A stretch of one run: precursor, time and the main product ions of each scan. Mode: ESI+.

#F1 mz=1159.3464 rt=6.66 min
mz=184.073 int=6
mz=760.582 int=43
mz=761.583 int=17
mz=768.595 int=6
mz=782.552 int=9
mz=783.576 int=12
mz=834.594 int=28
mz=835.621 int=9
mz=856.561 int=5
mz=1159.354 int=100

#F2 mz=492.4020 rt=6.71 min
mz=102.129 int=100
mz=149.027 int=5
mz=251.048 int=10
mz=307.104 int=8
mz=363.172 int=23
mz=391.282 int=3
mz=411.082 int=2
mz=419.236 int=20
mz=475.297 int=38
mz=492.401 int=58

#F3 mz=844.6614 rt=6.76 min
mz=184.073 int=11
mz=786.599 int=100

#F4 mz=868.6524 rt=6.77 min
mz=184.073 int=10
mz=810.599 int=100
mz=868.647 int=22

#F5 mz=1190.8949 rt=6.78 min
mz=184.073 int=9
mz=625.510 int=3
mz=749.507 int=6
mz=786.597 int=100
mz=787.598 int=40
mz=788.603 int=3
mz=808.579 int=93
mz=809.582 int=58
mz=810.597 int=18
mz=1190.883 int=45

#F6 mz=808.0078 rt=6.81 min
mz=146.982 int=3
mz=184.073 int=47
mz=185.078 int=5
mz=603.536 int=8
mz=625.517 int=31
mz=749.510 int=44
mz=786.599 int=95
mz=787.604 int=100
mz=788.606 int=52

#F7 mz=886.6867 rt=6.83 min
mz=184.074 int=17
mz=605.538 int=1
mz=786.601 int=100
mz=787.604 int=54
mz=788.606 int=2
mz=804.585 int=2
mz=826.537 int=2
mz=826.568 int=4
mz=842.549 int=10
mz=886.697 int=35

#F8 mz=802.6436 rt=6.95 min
mz=184.073 int=100
mz=185.076 int=18
mz=186.076 int=6
mz=219.174 int=8
mz=603.537 int=12
mz=744.588 int=91
mz=769.588 int=11
mz=770.607 int=12
mz=774.590 int=9
mz=792.578 int=8

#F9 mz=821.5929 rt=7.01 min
mz=184.073 int=67
mz=185.075 int=10
mz=762.598 int=8
mz=763.602 int=100
mz=784.585 int=4
mz=812.616 int=10
mz=813.621 int=10

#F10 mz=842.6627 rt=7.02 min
mz=184.073 int=26
mz=659.537 int=10
mz=782.622 int=8
mz=783.529 int=50
mz=784.596 int=15
mz=786.593 int=100

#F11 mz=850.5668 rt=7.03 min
mz=184.073 int=13
mz=185.076 int=1
mz=762.597 int=13
mz=763.601 int=100
mz=784.589 int=1
mz=790.504 int=2
mz=791.495 int=3
mz=794.602 int=1

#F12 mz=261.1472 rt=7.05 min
mz=54.985 int=12
mz=98.977 int=100
mz=99.976 int=5
mz=99.986 int=16
mz=140.000 int=28
mz=140.999 int=51
mz=158.996 int=47
mz=159.032 int=40
mz=160.004 int=49
mz=160.038 int=64

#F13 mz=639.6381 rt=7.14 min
mz=88.113 int=43
mz=264.267 int=5
mz=282.281 int=1
mz=516.504 int=1
mz=516.522 int=1
mz=534.522 int=16
mz=552.531 int=6
mz=622.314 int=3
mz=637.598 int=1
mz=639.638 int=100

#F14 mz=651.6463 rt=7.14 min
mz=100.111 int=2
mz=252.269 int=3
mz=264.269 int=31
mz=282.275 int=4
mz=335.243 int=2
mz=504.500 int=1
mz=516.516 int=7
mz=534.524 int=100
mz=552.534 int=37
mz=651.638 int=24

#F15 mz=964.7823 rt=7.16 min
mz=413.265 int=20
mz=574.515 int=100
mz=788.614 int=1
mz=964.793 int=52

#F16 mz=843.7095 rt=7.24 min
mz=184.074 int=16
mz=615.594 int=1
mz=664.616 int=2
mz=742.528 int=1
mz=756.580 int=1
mz=774.589 int=1
mz=784.522 int=2
mz=785.650 int=100
mz=787.597 int=1
mz=826.681 int=2

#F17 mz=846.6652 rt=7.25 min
mz=184.073 int=46
mz=759.580 int=2
mz=787.543 int=2
mz=788.613 int=100

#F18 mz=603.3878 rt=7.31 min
mz=88.115 int=100
mz=89.114 int=23
mz=279.121 int=5

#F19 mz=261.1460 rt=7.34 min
mz=98.976 int=100
mz=99.982 int=26
mz=140.003 int=21
mz=141.006 int=23
mz=158.995 int=31
mz=159.034 int=32
mz=160.003 int=24
mz=160.038 int=31
mz=174.116 int=33
mz=178.061 int=33

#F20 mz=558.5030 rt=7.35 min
mz=239.234 int=2
mz=257.208 int=3
mz=285.243 int=29
mz=299.260 int=3
mz=313.273 int=33
mz=341.305 int=2
mz=523.474 int=100
mz=541.402 int=7
mz=541.482 int=8
mz=541.507 int=1

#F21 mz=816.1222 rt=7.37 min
mz=184.073 int=100
mz=185.076 int=18
mz=612.568 int=12
mz=653.549 int=9
mz=736.560 int=19
mz=758.571 int=17
mz=795.636 int=88
mz=796.643 int=15
mz=810.603 int=35
mz=816.123 int=74

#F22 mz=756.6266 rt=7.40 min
mz=236.238 int=20
mz=363.287 int=9
mz=364.291 int=17
mz=365.296 int=10
mz=393.296 int=9
mz=558.561 int=12
mz=576.571 int=40
mz=594.574 int=7
mz=615.563 int=14
mz=738.621 int=100

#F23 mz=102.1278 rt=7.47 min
mz=53.007 int=1
mz=57.074 int=2
mz=58.070 int=4
mz=59.904 int=1
mz=60.048 int=44
mz=60.085 int=40
mz=74.099 int=2
mz=84.084 int=1
mz=102.130 int=100

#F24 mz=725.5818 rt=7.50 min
mz=59.064 int=8
mz=88.115 int=2
mz=312.296 int=3
mz=335.122 int=16
mz=362.273 int=2
mz=413.270 int=5
mz=542.486 int=6
mz=665.454 int=12
mz=723.276 int=6
mz=725.575 int=100

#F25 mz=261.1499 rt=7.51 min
mz=98.975 int=100
mz=99.982 int=42
mz=140.001 int=66
mz=141.005 int=19
mz=159.033 int=20
mz=160.038 int=22
mz=201.059 int=30
mz=201.104 int=18
mz=220.058 int=19
mz=244.126 int=20

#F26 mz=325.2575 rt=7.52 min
mz=88.112 int=100
mz=180.175 int=17
mz=208.169 int=20
mz=224.140 int=21
mz=238.156 int=17
mz=248.141 int=7
mz=266.189 int=11
mz=269.195 int=7
mz=308.250 int=12
mz=325.257 int=19

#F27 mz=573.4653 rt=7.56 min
mz=59.064 int=17
mz=299.259 int=3
mz=300.250 int=2
mz=300.268 int=3
mz=313.271 int=5
mz=314.275 int=7
mz=384.318 int=3
mz=411.334 int=2
mz=538.485 int=25
mz=573.462 int=100

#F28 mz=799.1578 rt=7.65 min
mz=184.072 int=70
mz=391.282 int=20
mz=392.286 int=18
mz=626.590 int=12
mz=627.579 int=14
mz=750.572 int=29
mz=751.580 int=26
mz=787.671 int=100
mz=788.672 int=88
mz=799.159 int=43

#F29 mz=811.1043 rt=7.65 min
mz=184.072 int=8
mz=587.597 int=3
mz=626.586 int=9
mz=627.587 int=63
mz=628.589 int=16
mz=750.571 int=6
mz=750.606 int=2
mz=751.576 int=100
mz=752.585 int=35
mz=787.669 int=5

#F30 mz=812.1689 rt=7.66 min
mz=184.073 int=71
mz=628.594 int=34
mz=752.578 int=38
mz=753.573 int=31
mz=776.593 int=20
mz=787.667 int=75
mz=788.666 int=73
mz=809.651 int=88
mz=810.651 int=100
mz=812.162 int=59

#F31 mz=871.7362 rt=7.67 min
mz=184.073 int=12
mz=811.654 int=5
mz=813.682 int=100
mz=871.737 int=20

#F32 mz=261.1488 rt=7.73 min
mz=98.976 int=100
mz=99.978 int=16
mz=99.987 int=8
mz=139.999 int=52
mz=141.007 int=26
mz=158.998 int=19
mz=159.033 int=44
mz=160.011 int=10
mz=160.037 int=38
mz=201.062 int=19

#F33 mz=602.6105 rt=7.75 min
mz=59.067 int=4
mz=88.112 int=100
mz=133.087 int=3
mz=383.317 int=23
mz=384.324 int=30
mz=385.315 int=22
mz=440.383 int=21
mz=441.374 int=18
mz=441.388 int=10
mz=602.609 int=72

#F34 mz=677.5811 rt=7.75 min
mz=59.062 int=17
mz=579.535 int=53
mz=617.187 int=2
mz=677.579 int=100

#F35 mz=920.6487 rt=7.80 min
mz=652.598 int=6
mz=766.443 int=1
mz=776.588 int=17
mz=835.663 int=78
mz=838.686 int=4
mz=858.634 int=1
mz=920.643 int=100

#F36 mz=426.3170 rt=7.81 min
mz=88.116 int=5
mz=102.130 int=5
mz=162.941 int=3
mz=162.951 int=9
mz=262.259 int=11
mz=308.132 int=3
mz=339.226 int=7
mz=409.295 int=10
mz=417.314 int=17
mz=426.320 int=100

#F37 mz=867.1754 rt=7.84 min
mz=184.071 int=73
mz=764.579 int=21
mz=766.594 int=22
mz=807.680 int=55
mz=823.648 int=19
mz=823.679 int=59
mz=824.669 int=100
mz=825.668 int=63
mz=835.677 int=17
mz=836.672 int=16

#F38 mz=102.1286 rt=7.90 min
mz=51.999 int=1
mz=53.006 int=1
mz=57.075 int=1
mz=58.068 int=4
mz=59.901 int=1
mz=60.047 int=49
mz=60.084 int=39
mz=74.098 int=2
mz=84.085 int=1
mz=102.128 int=100

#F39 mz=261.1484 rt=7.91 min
mz=98.977 int=100
mz=99.978 int=11
mz=140.006 int=21
mz=141.006 int=11
mz=141.037 int=16
mz=159.032 int=32
mz=159.996 int=31
mz=160.039 int=23
mz=177.079 int=15
mz=201.018 int=14

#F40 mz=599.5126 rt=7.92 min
mz=59.064 int=21
mz=88.112 int=1
mz=325.264 int=1
mz=326.269 int=2
mz=413.269 int=2
mz=564.482 int=2
mz=564.498 int=1
mz=564.524 int=1
mz=599.514 int=100

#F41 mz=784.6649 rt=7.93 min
mz=184.071 int=6
mz=219.174 int=16
mz=236.238 int=10
mz=264.269 int=7
mz=586.590 int=9
mz=604.599 int=45
mz=622.609 int=5
mz=643.597 int=3
mz=766.651 int=100
mz=784.660 int=61

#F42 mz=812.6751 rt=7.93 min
mz=184.072 int=56
mz=627.538 int=28
mz=631.620 int=9
mz=632.618 int=18
mz=640.594 int=16
mz=764.587 int=17
mz=794.655 int=38
mz=794.684 int=48
mz=801.682 int=100
mz=802.684 int=12

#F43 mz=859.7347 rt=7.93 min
mz=184.074 int=21
mz=219.169 int=4
mz=413.257 int=4
mz=799.639 int=8
mz=799.657 int=4
mz=801.686 int=100
mz=809.635 int=7
mz=824.711 int=4
mz=842.564 int=4
mz=842.601 int=7

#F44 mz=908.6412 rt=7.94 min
mz=640.601 int=6
mz=764.590 int=13
mz=823.662 int=72
mz=850.639 int=1
mz=905.744 int=1
mz=908.640 int=100

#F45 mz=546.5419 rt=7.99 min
mz=89.061 int=6
mz=133.090 int=2
mz=151.095 int=34
mz=156.112 int=1
mz=280.294 int=1
mz=333.303 int=4
mz=347.318 int=4
mz=529.385 int=3
mz=544.828 int=1
mz=546.545 int=100

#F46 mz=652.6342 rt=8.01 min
mz=59.063 int=9
mz=355.282 int=18
mz=379.284 int=28
mz=519.444 int=3
mz=575.505 int=11
mz=576.585 int=4
mz=617.551 int=7
mz=634.598 int=11
mz=643.536 int=6
mz=652.634 int=100

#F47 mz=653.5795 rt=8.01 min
mz=59.063 int=16
mz=88.113 int=4
mz=355.279 int=8
mz=356.290 int=6
mz=379.284 int=4
mz=380.268 int=3
mz=380.290 int=9
mz=576.502 int=11
mz=576.559 int=4
mz=653.573 int=100

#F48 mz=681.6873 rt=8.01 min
mz=59.062 int=15
mz=88.113 int=26
mz=496.267 int=15
mz=551.324 int=5
mz=552.317 int=9
mz=552.340 int=8
mz=576.568 int=11
mz=608.394 int=26
mz=664.456 int=100
mz=681.691 int=73

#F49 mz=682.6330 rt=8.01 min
mz=59.063 int=8
mz=88.112 int=26
mz=553.337 int=11
mz=577.565 int=7
mz=609.396 int=15
mz=646.614 int=6
mz=664.465 int=6
mz=665.461 int=64
mz=665.565 int=6
mz=682.627 int=100

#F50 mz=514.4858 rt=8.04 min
mz=88.112 int=86
mz=124.076 int=2
mz=133.088 int=2
mz=328.203 int=5
mz=329.224 int=5
mz=413.266 int=52
mz=465.468 int=6
mz=497.427 int=3
mz=497.448 int=5
mz=514.480 int=100

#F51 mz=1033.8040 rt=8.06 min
mz=413.266 int=32
mz=642.576 int=12
mz=643.524 int=100
mz=1033.799 int=61

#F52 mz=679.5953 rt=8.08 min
mz=59.063 int=30
mz=102.129 int=2
mz=380.290 int=3
mz=381.294 int=3
mz=382.306 int=2
mz=581.540 int=3
mz=602.586 int=7
mz=603.579 int=2
mz=620.592 int=2
mz=679.603 int=100

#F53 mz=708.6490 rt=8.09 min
mz=88.113 int=100
mz=89.117 int=5
mz=262.254 int=6
mz=369.347 int=5
mz=593.526 int=5
mz=603.565 int=6
mz=603.590 int=14
mz=621.603 int=12
mz=663.459 int=12
mz=667.235 int=17

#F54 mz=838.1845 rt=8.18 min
mz=654.613 int=56
mz=655.617 int=51
mz=778.605 int=80
mz=779.610 int=100
mz=838.182 int=26

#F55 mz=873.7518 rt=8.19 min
mz=184.071 int=19
mz=483.276 int=5
mz=576.502 int=3
mz=779.614 int=5
mz=786.576 int=5
mz=786.603 int=12
mz=815.696 int=100
mz=837.659 int=6
mz=856.753 int=3
mz=873.745 int=78

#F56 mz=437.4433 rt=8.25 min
mz=88.113 int=100
mz=102.128 int=7
mz=111.094 int=3
mz=149.023 int=22
mz=150.028 int=9
mz=167.030 int=5
mz=350.330 int=6
mz=392.283 int=34
mz=420.337 int=7
mz=437.446 int=83

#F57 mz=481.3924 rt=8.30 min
mz=88.113 int=56
mz=89.117 int=29
mz=90.092 int=1
mz=90.113 int=2
mz=90.118 int=1
mz=240.233 int=6
mz=301.150 int=1
mz=394.206 int=1
mz=413.260 int=16
mz=481.397 int=100

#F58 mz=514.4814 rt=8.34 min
mz=88.113 int=71
mz=100.110 int=4
mz=289.972 int=2
mz=413.261 int=37
mz=455.263 int=3
mz=479.288 int=3
mz=497.367 int=4
mz=497.441 int=2
mz=497.466 int=3
mz=514.482 int=100

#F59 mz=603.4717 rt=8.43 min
mz=88.113 int=7
mz=89.116 int=1
mz=235.130 int=7
mz=531.390 int=1
mz=601.536 int=1
mz=603.474 int=100

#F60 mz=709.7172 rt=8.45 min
mz=88.113 int=29
mz=264.268 int=3
mz=586.588 int=1
mz=604.601 int=15
mz=622.613 int=7
mz=707.447 int=1
mz=709.715 int=100

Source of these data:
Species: Homo sapiens
Study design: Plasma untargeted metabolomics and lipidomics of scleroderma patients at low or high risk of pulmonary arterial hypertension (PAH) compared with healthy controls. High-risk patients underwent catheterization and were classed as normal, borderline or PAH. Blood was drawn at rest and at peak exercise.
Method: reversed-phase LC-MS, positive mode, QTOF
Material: plasma
Treatment: peak exercise
Clinical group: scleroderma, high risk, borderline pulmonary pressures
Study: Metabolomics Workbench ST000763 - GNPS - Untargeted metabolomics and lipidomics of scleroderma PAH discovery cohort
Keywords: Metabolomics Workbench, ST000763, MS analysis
